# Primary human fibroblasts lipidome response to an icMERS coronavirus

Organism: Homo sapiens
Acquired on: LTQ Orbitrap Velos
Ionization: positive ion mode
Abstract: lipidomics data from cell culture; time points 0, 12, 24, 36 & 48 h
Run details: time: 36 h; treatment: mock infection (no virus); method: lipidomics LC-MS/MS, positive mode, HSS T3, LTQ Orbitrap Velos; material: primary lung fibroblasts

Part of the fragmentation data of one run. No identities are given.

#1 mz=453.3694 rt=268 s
strong (>30%): 435.418 210.156 227.179
medium (5-30%): 226.146 244.135 436.483 417.443 418.407 208.191
weak (<5%): 209.201

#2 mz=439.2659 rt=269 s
strong (>30%): 421.387 381.391 365.252 379.367 383.303 363.346 307.279 395.442 351.212
medium (5-30%): 394.379 308.682 422.948 396.203 309.289 325.250 321.171 422.259 354.207

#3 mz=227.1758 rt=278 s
strong (>30%): 209.178 169.044
medium (5-30%): 167.053 58.083 191.164 185.105 99.083 127.057 155.118 210.061 181.155
weak (<5%): 113.143 137.105 163.150 153.167 195.162 95.071 151.075

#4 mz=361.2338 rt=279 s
strong (>30%): 287.202 343.213 255.115 326.150 211.125 329.271 213.098 269.164 197.009 229.122
medium (5-30%): 195.081 325.158 344.301 259.167 316.265 139.152 209.169 303.221

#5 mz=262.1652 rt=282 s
strong (>30%): 171.214 164.926 101.922

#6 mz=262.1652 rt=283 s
strong (>30%): 227.135 244.258
medium (5-30%): 245.170 185.086 127.067 113.090 188.149 209.163 220.920 140.034 217.152 148.985 99.137 195.096 167.019 129.044 225.761
weak (<5%): 137.078

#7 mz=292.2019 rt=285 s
strong (>30%): 247.143 274.236
medium (5-30%): 209.082 229.153 275.171 189.077 257.167 277.234 249.042 185.069 243.179 101.092 218.097
weak (<5%): 195.198 188.193 235.132 236.205 246.255

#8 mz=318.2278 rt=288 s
strong (>30%): 255.178 301.150 137.061 273.211
medium (5-30%): 113.072 299.963 157.029 283.163 95.068 97.047 179.069 99.015 123.069 155.073 183.114 111.113 139.039 109.143

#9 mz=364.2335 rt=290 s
strong (>30%): 346.320 290.278 113.044 319.283
medium (5-30%): 301.297 123.105 347.233 95.080 125.110 127.048 167.111 141.166 97.017 328.217 154.941 171.174 292.244 314.203

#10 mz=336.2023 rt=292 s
strong (>30%): 336.207
medium (5-30%): 182.001 134.044 169.854 241.921

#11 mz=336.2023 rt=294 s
strong (>30%): 273.216 318.227 319.217
medium (5-30%): 292.347 101.066 291.119 262.295 139.177 123.004 301.223 71.100 181.190 220.209 231.190 84.982 274.252 264.191 114.975

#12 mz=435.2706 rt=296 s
strong (>30%): 417.417 389.332 372.306 390.435
medium (5-30%): 379.380 355.323 323.082 377.306 306.265 233.245 351.194 399.386 250.120 261.082 361.067 325.002 395.074 330.404

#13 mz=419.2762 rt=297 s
strong (>30%): 401.348 345.269 363.307 374.264 271.275 313.261 275.271 287.322 361.368
medium (5-30%): 283.247 359.422 402.395 237.257 251.215 327.288 209.194 255.264 293.308

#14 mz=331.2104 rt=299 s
strong (>30%): 253.006 271.224 314.332 313.208 255.096 257.290
medium (5-30%): 199.189 231.078 286.333 273.063 256.299 211.190 227.118 303.302 289.159 177.912 177.201 299.243

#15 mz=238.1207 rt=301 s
strong (>30%): 156.138 238.121
medium (5-30%): 180.079 98.096

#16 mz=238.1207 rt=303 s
strong (>30%): 156.078
medium (5-30%): 220.187 180.065
weak (<5%): 192.197 178.163

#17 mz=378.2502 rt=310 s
strong (>30%): 360.308 292.264 99.073
medium (5-30%): 361.253 281.285 201.246 332.332 293.108 136.972 157.054 318.297 359.213 112.963 327.367 324.236 141.047 319.246 127.076

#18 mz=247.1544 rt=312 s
strong (>30%): 229.181 219.263
medium (5-30%): 205.134 113.085 201.209 149.070 125.079 189.072 203.220 187.195 135.098 191.104
weak (<5%): 99.039 199.168 151.888 186.233

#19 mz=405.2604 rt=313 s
strong (>30%): 387.300 342.307 347.227
medium (5-30%): 304.293 388.377 345.216 361.114 331.212 323.207 271.122 327.224 346.171 292.263 211.112 156.106 322.339 277.312 103.088

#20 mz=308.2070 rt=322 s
strong (>30%): 291.245 290.300
medium (5-30%): 135.007 263.219 272.261 273.152 101.078 123.079 234.239 250.267 99.063 235.100
weak (<5%): 245.267 188.212 169.073 201.165 177.139 253.151

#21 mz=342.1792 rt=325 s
strong (>30%): 297.238 324.263 325.293 307.265
medium (5-30%): 253.019 254.195 296.046 244.196 279.280 293.166 298.250 284.208 239.176 292.198 155.838 265.146 123.108 220.229

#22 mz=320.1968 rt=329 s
strong (>30%): 303.202 99.031 302.235 125.010 195.172 115.096 157.054 143.150 275.187
medium (5-30%): 139.038 257.235 227.190 97.032 123.051 207.091 163.037 237.072 223.193

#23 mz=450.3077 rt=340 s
strong (>30%): 392.323 432.427 387.378 433.370
medium (5-30%): 405.299 356.374 415.250 390.443 121.080 157.143 127.151 353.400 141.060 391.375 292.255 365.218 123.086 215.220

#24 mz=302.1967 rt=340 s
strong (>30%): 275.176
medium (5-30%): 246.124 102.091 99.044 97.065 123.117 113.059 157.086 140.108
weak (<5%): 148.930 135.080 239.289 104.849

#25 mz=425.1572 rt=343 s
strong (>30%): 408.334
medium (5-30%): 407.309 390.381 365.281 351.316 380.336 305.287 395.290
weak (<5%): 235.219 379.365 295.324 253.246 267.207 251.206 393.265 123.036 367.340 349.362

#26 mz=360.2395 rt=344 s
strong (>30%): 342.348 297.178 343.318 315.155 325.292 225.230 139.086 207.202 253.068 209.127 113.087
medium (5-30%): 121.097 257.210 301.016 281.297 123.088 269.224 161.116

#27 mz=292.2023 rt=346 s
strong (>30%): 274.134 209.156 275.121 247.236
medium (5-30%): 262.152 260.199 218.159 233.147 207.191 257.316 113.041 246.162 206.159 251.114 135.138 236.115 231.116 276.176

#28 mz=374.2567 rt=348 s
strong (>30%): 146.037 311.200 356.300 329.125 357.313
medium (5-30%): 86.083 374.257 112.985 289.127 291.297 193.166 339.112 358.154 293.287 179.116 169.072 197.147 314.180

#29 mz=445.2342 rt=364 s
strong (>30%): 429.118
medium (5-30%): 371.331 428.496 427.304 269.127 385.254 313.208 329.257 255.168 325.333 413.237 297.156 387.260 341.171
weak (<5%): 436.968 331.159 358.354 357.380

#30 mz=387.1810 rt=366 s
strong (>30%): 104.999 281.091
medium (5-30%): 263.088 126.925 265.126 118.954 233.110
weak (<5%): 369.301 144.978 245.115 97.034

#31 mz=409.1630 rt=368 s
strong (>30%): 392.318 292.258
medium (5-30%): 293.282 391.418 332.361 364.348 333.340
weak (<5%): 363.364 349.362 361.361 390.422

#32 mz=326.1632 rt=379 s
strong (>30%): 308.247 281.221 309.195 280.258
medium (5-30%): 219.021 251.094 298.238 291.273 212.188 243.150 266.076 290.244 268.328 156.203 247.146 183.180 294.291 196.089

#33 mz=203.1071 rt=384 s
strong (>30%): 185.171 155.154 74.053 157.056 156.076
medium (5-30%): 112.034 159.147 161.147 175.153 133.099 141.043 147.194 113.090 142.187 67.085 145.193
weak (<5%): 119.032 186.103

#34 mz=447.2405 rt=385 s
strong (>30%): 289.113 402.308 389.295 431.262
medium (5-30%): 430.292 429.367 439.144 348.351 391.113 376.429 387.328 388.303 307.187 333.360 384.362 403.098 327.188 141.122

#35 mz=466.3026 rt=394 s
strong (>30%): 448.457 419.338 408.385 421.337 449.340
medium (5-30%): 434.353 420.438 403.277 381.370 414.460 390.380 458.380 392.256 197.105 405.359 292.334 406.304 389.321

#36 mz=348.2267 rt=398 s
strong (>30%): 330.186 331.316 304.271 306.265
medium (5-30%): 264.189 312.313 303.202 109.041 130.977 246.138 288.074 133.073 313.330 113.010 229.191 170.921 166.058 230.172

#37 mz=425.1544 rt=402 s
strong (>30%): 408.329
medium (5-30%): 407.335 390.318 210.224 367.240
weak (<5%): 351.321 365.286 227.195 216.160

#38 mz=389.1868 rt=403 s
strong (>30%): 105.070 106.073 333.193
medium (5-30%): 107.077

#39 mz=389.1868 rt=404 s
strong (>30%): 104.998 333.264 106.073 283.088
medium (5-30%): 282.049 371.298 126.947 265.167 107.065 281.223 267.142 266.115 329.185 108.969 127.948 331.231 129.037 264.110

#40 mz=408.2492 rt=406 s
strong (>30%): 391.430 292.290 363.309 362.402 373.285 308.212
medium (5-30%): 360.339 390.382 332.332 361.368 306.295 389.454 376.310
weak (<5%): 349.428 290.259 282.236 305.226 370.371

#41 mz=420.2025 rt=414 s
strong (>30%): 403.271 375.330 402.379
medium (5-30%): 318.306 319.390 385.363 374.306 343.195 276.297 360.243 294.308
weak (<5%): 388.313 376.354 403.898 313.131 119.095 357.262 232.240

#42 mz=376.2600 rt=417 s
strong (>30%): 293.230 358.344 302.235
medium (5-30%): 209.157 292.224
weak (<5%): 357.343

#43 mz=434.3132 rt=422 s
strong (>30%): 389.262 388.238 376.325
medium (5-30%): 387.269
weak (<5%): 416.282 371.206 282.131

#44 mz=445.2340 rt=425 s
strong (>30%): 429.113
medium (5-30%): 427.434 371.295 333.277 273.256 385.017 197.122 269.195 387.181 348.379 311.354 437.134
weak (<5%): 168.102 245.267 400.118 363.133 329.301 370.284

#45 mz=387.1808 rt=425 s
strong (>30%): 105.040 281.117
medium (5-30%): 263.090 126.972 265.142 118.990 233.099
weak (<5%): 145.004 369.259 245.129 97.074

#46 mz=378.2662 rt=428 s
strong (>30%): 294.231 359.296 303.229 293.213
medium (5-30%): 360.312 295.207 304.207 210.226 302.235 209.190

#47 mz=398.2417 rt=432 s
strong (>30%): 380.280
medium (5-30%): 381.375 335.335 338.168 354.307
weak (<5%): 321.287 274.301 314.004 356.384 278.309 169.037 375.325 326.289

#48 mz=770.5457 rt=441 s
strong (>30%): 395.309 394.387 378.254
medium (5-30%): 709.857 514.417 753.491 734.175 563.451 688.386 559.171 681.182 756.870 613.510 240.130 701.942 456.942 711.534 713.020

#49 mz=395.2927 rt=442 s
strong (>30%): 378.266
weak (<5%): 395.295

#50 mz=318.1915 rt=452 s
strong (>30%): 113.060
medium (5-30%): 174.070 111.083 314.077 171.045 312.976 267.801 95.091 116.885 224.894

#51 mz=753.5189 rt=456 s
strong (>30%): 377.306 378.311 376.318

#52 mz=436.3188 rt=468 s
strong (>30%): 377.323 376.453
medium (5-30%): 378.332 418.433
weak (<5%): 391.315 390.239 419.363

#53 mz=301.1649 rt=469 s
strong (>30%): 275.173
medium (5-30%): 283.217 241.036 218.138
weak (<5%): 219.188 284.237 228.038 240.292 275.927

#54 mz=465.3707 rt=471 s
strong (>30%): 378.349 377.308 420.464 376.362
medium (5-30%): 402.427 447.257 250.145 448.346 405.293 457.317 436.896 439.662 381.180 380.286 388.301 365.011 431.466 421.264

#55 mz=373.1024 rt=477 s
strong (>30%): 357.151
medium (5-30%): 313.244 328.331 330.272 177.873 257.232 317.320 270.972 153.194 268.717 316.226 138.942 125.077 195.171 239.214 283.296 217.199 96.044

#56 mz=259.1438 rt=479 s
strong (>30%): 217.103 203.165 241.264
medium (5-30%): 242.215 231.170 227.154 226.187 215.126 148.971 201.147 137.113 185.099 189.038 177.142
weak (<5%): 223.265 229.249 213.265 103.075

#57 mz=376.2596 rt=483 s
strong (>30%): 376.264 293.194 358.309
medium (5-30%): 302.309
weak (<5%): 292.192 209.122 359.283 274.967

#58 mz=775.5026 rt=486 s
strong (>30%): 399.292 400.282 398.296

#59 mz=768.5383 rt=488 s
strong (>30%): 376.393 393.427 751.645
medium (5-30%): 521.333 749.847 394.083 583.645 709.921 736.534 715.275 734.627 475.409 748.803 655.608
weak (<5%): 704.362

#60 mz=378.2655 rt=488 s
strong (>30%): 294.212 359.270 303.222 293.211
medium (5-30%): 295.192 302.212 360.290 210.173 304.274 209.107

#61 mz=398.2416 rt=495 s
strong (>30%): 380.280
medium (5-30%): 381.408 353.219 338.285 340.385 300.352 389.128 294.274 88.024 335.327 363.210 225.125 337.296 355.041
weak (<5%): 325.230 226.230 326.213 324.350

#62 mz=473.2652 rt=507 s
strong (>30%): 455.497 456.335 415.254 283.296 413.433 437.437 441.339 372.337 357.230
medium (5-30%): 267.169 417.306 329.345 353.324 385.192 399.464 197.149 429.287 239.151

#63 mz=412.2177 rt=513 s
strong (>30%): 395.414 394.360
medium (5-30%): 352.230 393.443 329.299 337.278 338.274 327.283 245.306 328.253 297.286 228.215 351.178 330.144 375.870 321.333 254.306 252.828

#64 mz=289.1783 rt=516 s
strong (>30%): 271.201 106.068
medium (5-30%): 261.139 253.269 107.046 149.084 228.288 233.082 205.037 209.254 88.052 243.267 214.089 177.165 231.284 118.069 225.278
weak (<5%): 156.118

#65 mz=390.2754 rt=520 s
strong (>30%): 372.417 306.287 373.324
medium (5-30%): 251.290 223.109 316.312 345.337 334.301 333.345 181.164 123.033 288.334 332.256 307.339 293.353 381.860 210.012 285.254

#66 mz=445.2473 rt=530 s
strong (>30%): 359.028 341.017 445.243 149.045 128.953 211.098
medium (5-30%): 403.086 321.910 173.025 243.743 255.142 316.148 142.819

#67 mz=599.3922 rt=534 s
strong (>30%): 385.321 416.428 298.254
medium (5-30%): 410.419 383.383 467.456 564.404 216.169 554.525 581.495 489.797 582.541 498.609 540.253
weak (<5%): 305.350 501.262 512.707 202.173

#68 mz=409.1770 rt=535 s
strong (>30%): 392.344 391.416 394.409
medium (5-30%): 349.411 335.281 390.383 363.353 327.341 255.169 364.207 351.343 309.309 365.188 265.232 359.279 336.369 331.328 372.763

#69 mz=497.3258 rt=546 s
strong (>30%): 479.447 480.573 410.350 441.423 488.460 465.373
medium (5-30%): 437.325 395.359 439.358 470.933 489.361 405.484 239.281 434.527 351.368 461.539 366.369 409.383

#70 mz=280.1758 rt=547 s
strong (>30%): 263.209 264.100
medium (5-30%): 245.276 146.081 144.996 207.129 239.141 223.107 249.273 235.210 233.080 167.204 104.987 211.252 161.072 208.056 89.066 247.031

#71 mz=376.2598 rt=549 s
strong (>30%): 293.325 358.368 302.289
medium (5-30%): 331.255 359.374 292.365 209.175 294.362 318.366 275.178 279.349
weak (<5%): 192.142 217.217 141.168 313.299 237.190 297.344

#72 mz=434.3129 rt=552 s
strong (>30%): 416.378
medium (5-30%): 417.382 225.258 389.311 376.376 323.093 210.181
weak (<5%): 335.212 355.386 325.057 350.370 227.159

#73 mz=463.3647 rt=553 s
strong (>30%): 376.360 407.233 446.190 403.281
medium (5-30%): 445.383 444.763 405.462 401.464 389.376 428.336 427.336 406.327 295.330
weak (<5%): 378.286 361.110 373.338 417.314 400.414

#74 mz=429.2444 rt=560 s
strong (>30%): 412.218 98.984 359.029 341.018 208.954
medium (5-30%): 149.045 371.959 128.953 260.814 273.070 380.025 316.089 135.177 402.012 109.012 407.822
